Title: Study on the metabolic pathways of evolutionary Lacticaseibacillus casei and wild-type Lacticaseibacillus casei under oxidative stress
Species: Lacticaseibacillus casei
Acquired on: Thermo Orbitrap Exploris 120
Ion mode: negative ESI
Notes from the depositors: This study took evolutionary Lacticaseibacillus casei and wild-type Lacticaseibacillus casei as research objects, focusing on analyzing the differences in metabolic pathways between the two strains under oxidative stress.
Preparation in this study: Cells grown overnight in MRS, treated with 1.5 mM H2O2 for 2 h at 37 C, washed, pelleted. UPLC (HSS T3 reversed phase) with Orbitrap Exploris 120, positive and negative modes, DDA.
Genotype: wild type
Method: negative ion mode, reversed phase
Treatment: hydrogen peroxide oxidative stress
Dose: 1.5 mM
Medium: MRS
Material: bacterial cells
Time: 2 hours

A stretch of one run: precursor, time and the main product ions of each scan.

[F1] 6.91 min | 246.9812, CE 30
55.0829[21] | 79.2405[21] | 83.7550[26] | 92.7388[24] | 97.6827[26] | 130.9926[620] | 183.7547[23] | 206.4600[23] | 246.9812[1000]

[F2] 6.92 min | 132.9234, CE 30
100.9336[252] | 115.9207[1000] | 116.9205[25] | 132.9234[332]

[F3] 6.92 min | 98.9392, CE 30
97.9313[15] | 98.9068[8] | 98.9391[1000] | 99.0090[7]

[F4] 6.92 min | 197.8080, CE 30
160.8422[293] | 162.8392[763] | 197.8081[1000]

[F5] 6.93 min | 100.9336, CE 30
99.9258[13] | 100.9337[1000]

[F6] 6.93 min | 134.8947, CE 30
117.9183[6] | 134.8947[1000]

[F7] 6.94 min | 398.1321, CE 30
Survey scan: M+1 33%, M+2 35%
83.9310[33] | 99.9258[232] | 103.9126[566] | 118.8997[864] | 119.9076[276] | 135.9025[255] | 148.9186[27] | 157.8990[24] | 318.1669[57] | 344.1484[22]
362.0970[30] | 362.1551[934] | 398.1320[1000]

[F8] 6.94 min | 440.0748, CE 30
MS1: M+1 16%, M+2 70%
160.8422[1000] | 405.1035[44] | 440.0742[560]

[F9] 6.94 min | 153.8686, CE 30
153.8686[1000]

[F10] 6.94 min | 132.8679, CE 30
100.9336[251] | 115.9207[1000] | 116.9204[12] | 132.8679[197]

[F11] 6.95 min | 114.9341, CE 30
71.0139[10] | 97.9313[19] | 99.9258[56] | 114.9341[1000]

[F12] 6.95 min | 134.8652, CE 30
134.8659[46] | 134.8947[1000] | 134.9220[8]

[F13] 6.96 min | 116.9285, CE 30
99.9258[21] | 116.9287[1000]

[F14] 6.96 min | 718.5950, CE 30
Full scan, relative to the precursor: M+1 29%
100.9339[121] | 116.9289[93] | 152.9960[158] | 154.9445[64] | 227.2027[103] | 241.2181[119] | 242.2207[53] | 253.2182[102] | 255.2330[531] | 256.2368[143]
257.2410[53] | 281.2487[201] | 282.2524[91] | 283.2639[435] | 381.3369[60] | 382.1745[60] | 383.3530[183] | 426.3951[94] | 438.3956[97] | 680.6197[1000]
681.6216[227] | 682.6274[490]

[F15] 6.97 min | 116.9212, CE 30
99.9258[1000]

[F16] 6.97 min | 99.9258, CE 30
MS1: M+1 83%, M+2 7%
83.9309[29] | 99.9258[1000]

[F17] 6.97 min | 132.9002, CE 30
100.9336[245] | 115.9207[1000] | 116.9205[30] | 132.9003[291]

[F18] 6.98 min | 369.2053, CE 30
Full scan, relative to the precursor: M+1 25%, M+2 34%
137.4239[305] | 142.1690[296] | 168.9895[1000] | 226.9552[675]

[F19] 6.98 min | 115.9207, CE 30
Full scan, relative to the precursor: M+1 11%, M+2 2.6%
99.9257[34] | 115.9207[1000]

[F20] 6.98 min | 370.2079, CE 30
152.0332[390] | 188.1356[337] | 219.7429[384] | 226.9460[1000]

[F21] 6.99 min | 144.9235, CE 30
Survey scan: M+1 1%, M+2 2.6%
100.9336[1000] | 101.9338[22] | 144.9234[13]

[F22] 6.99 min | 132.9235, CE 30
100.9336[265] | 115.9207[1000] | 116.9207[21] | 132.9233[323]

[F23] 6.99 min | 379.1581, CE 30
84.9387[12] | 100.9336[14] | 116.9286[40] | 275.1506[153] | 333.2286[1000] | 334.2327[12] | 335.1683[11] | 379.1579[47]

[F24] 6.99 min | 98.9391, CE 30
97.9314[16] | 98.9069[6] | 98.9391[1000]

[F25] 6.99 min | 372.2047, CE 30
64.8759[709] | 68.8279[748] | 88.1505[843] | 106.2481[816] | 126.6655[680] | 138.0428[799] | 270.8761[1000] | 291.9049[995]

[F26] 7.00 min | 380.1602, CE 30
116.9280[24] | 275.1505[228] | 276.1521[126] | 333.2287[957] | 334.2306[1000] | 335.2283[22] | 380.1613[28]

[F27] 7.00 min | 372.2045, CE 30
62.2556[527] | 64.7942[483] | 89.1232[482] | 101.1644[472] | 109.3481[451] | 130.7502[461] | 142.7949[506] | 226.9506[1000] | 282.0874[500]

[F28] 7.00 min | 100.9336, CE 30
99.9259[13] | 100.9336[1000]

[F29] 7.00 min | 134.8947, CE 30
134.8669[59] | 134.8946[1000] | 134.9217[8]

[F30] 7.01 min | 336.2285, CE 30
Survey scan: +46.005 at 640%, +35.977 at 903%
116.9281[6] | 276.1520[18] | 277.1488[242] | 278.1506[559] | 279.1492[8] | 336.2294[1000]

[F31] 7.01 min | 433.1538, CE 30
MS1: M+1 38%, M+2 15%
116.9286[83] | 117.9287[26] | 302.0098[29] | 303.0122[76] | 304.0179[32] | 320.0209[102] | 321.0218[244] | 339.0332[24] | 359.0800[78] | 360.0819[331]
361.0861[26] | 374.0997[22] | 376.0832[51] | 377.0848[247] | 378.0895[22] | 390.1656[66] | 398.1344[59] | 401.1214[132] | 415.1433[68] | 416.1450[1000]
417.1435[50] | 433.1552[24]

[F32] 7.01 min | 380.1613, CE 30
275.1502[232] | 275.1867[18] | 276.1515[118] | 333.1877[11] | 333.2286[891] | 334.2307[1000] | 334.3055[14] | 335.2294[29] | 380.1613[11]

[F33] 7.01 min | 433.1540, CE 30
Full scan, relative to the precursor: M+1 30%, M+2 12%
116.9286[126] | 117.9288[38] | 152.9963[69] | 302.0121[34] | 303.0124[92] | 304.0110[146] | 305.0154[30] | 321.0214[117] | 322.0210[173] | 360.0826[97]
361.0808[395] | 362.0887[35] | 375.0939[29] | 377.0825[82] | 378.0842[275] | 391.1658[61] | 399.1352[66] | 401.1247[49] | 402.1187[134] | 416.1451[215]
417.1430[1000] | 417.2275[62]

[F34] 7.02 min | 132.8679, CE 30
100.9336[251] | 115.9207[1000] | 116.9204[12] | 132.8679[257]

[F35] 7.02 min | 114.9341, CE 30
47.0025[6] | 71.0138[15] | 97.9313[21] | 99.9258[40] | 114.9341[1000]

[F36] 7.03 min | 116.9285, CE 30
99.9258[23] | 116.9286[1000]

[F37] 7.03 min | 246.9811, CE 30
128.9296[27] | 130.9926[643] | 246.9814[1000]

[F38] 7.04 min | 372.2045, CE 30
54.5106[980] | 64.3441[903] | 94.1271[898] | 105.7244[948] | 129.3314[917] | 152.4346[1000] | 158.8666[967]

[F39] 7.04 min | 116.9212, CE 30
99.9258[1000]

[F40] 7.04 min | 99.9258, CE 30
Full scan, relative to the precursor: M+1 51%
83.9311[28] | 99.9258[1000]

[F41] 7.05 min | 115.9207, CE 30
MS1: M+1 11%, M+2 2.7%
99.9258[36] | 115.9207[1000]

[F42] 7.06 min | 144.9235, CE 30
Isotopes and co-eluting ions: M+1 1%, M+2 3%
100.9336[1000] | 101.9339[24] | 116.9283[14] | 144.9230[13]

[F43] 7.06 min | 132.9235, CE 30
100.9336[247] | 115.9207[1000] | 116.9207[28] | 132.9234[332]

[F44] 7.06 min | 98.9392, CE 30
97.9313[15] | 98.9070[8] | 98.9391[1000] | 99.0087[7]

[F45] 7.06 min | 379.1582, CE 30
84.9387[33] | 100.9329[17] | 116.9285[78] | 149.0381[16] | 275.1508[140] | 333.1882[11] | 333.2286[1000] | 335.1699[19] | 379.1611[82]

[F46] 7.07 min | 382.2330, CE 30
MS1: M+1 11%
60.0506[77] | 116.9287[159] | 158.8793[73] | 217.0467[79] | 226.9337[111] | 226.9595[136] | 278.1539[113] | 335.2282[163] | 336.2294[1000]

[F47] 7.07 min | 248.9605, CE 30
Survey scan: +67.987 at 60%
112.9857[1000] | 117.1489[48] | 185.7308[50] | 194.3974[57]

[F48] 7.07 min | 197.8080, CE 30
61.9883[16] | 97.9313[11] | 99.9258[13] | 100.9335[15] | 129.0190[13] | 129.0553[15] | 160.8422[288] | 162.8392[738] | 180.0784[8] | 197.8080[1000]

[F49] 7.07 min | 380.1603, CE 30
84.9388[42] | 85.9390[24] | 91.8650[11] | 99.9258[52] | 100.9263[23] | 100.9338[64] | 101.9339[28] | 116.9284[157] | 117.9288[78] | 275.1499[203]
276.1514[117] | 318.1621[26] | 333.1883[12] | 333.2287[854] | 334.2308[1000] | 335.2303[18] | 336.1705[43] | 380.1610[235]

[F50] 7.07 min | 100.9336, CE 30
99.9257[11] | 100.9336[1000]

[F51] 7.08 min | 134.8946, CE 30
134.8669[64] | 134.8947[1000] | 134.9219[9]

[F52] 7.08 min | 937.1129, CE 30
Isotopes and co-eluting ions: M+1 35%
99.9258[29] | 100.9336[1000] | 101.9336[24] | 112.9861[17] | 115.9209[35] | 116.9286[73] | 144.9234[293] | 152.9960[34] | 171.0063[49] | 255.2341[20]
281.2483[14] | 844.5460[11] | 868.5741[28] | 869.5560[11] | 879.5562[10]

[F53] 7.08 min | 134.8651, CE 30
134.8669[64] | 134.8946[1000] | 134.9155[5] | 134.9217[8]

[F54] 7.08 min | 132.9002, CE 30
100.9336[236] | 115.9207[1000] | 116.9205[23] | 132.9004[240]

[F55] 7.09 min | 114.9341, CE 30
71.0139[12] | 97.9313[22] | 99.9258[46] | 114.9341[1000]

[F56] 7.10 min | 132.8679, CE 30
100.9336[260] | 115.9207[1000] | 116.9208[12] | 132.8679[264]

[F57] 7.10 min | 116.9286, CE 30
99.9258[21] | 116.9286[1000]

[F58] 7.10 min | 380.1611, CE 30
58.9157[21] | 84.9389[83] | 85.9391[51] | 99.9259[70] | 100.9260[35] | 100.9336[141] | 101.9341[51] | 116.9286[328] | 117.9285[158] | 144.9248[35]
226.9475[24] | 239.8383[28] | 275.1510[280] | 276.1517[91] | 318.1615[51] | 333.2286[957] | 334.2309[1000] | 335.2279[23] | 336.1689[75] | 344.1394[21]
362.1488[43] | 380.1598[447]

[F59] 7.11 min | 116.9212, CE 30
99.9257[1000]

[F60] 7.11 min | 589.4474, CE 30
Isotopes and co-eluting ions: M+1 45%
78.9590[18] | 78.9858[16] | 80.9654[24] | 112.9856[24] | 241.2176[187] | 255.2046[17] | 255.2330[1000] | 256.2383[16] | 333.2104[394] | 335.1913[19]
347.2256[61]

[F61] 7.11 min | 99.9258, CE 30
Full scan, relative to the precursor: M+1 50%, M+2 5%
83.9309[28] | 99.9258[1000]

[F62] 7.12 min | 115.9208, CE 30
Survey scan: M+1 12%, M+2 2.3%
99.9258[33] | 115.9207[1000]

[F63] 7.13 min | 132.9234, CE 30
100.9336[263] | 115.9207[1000] | 116.9204[23] | 132.9234[352]
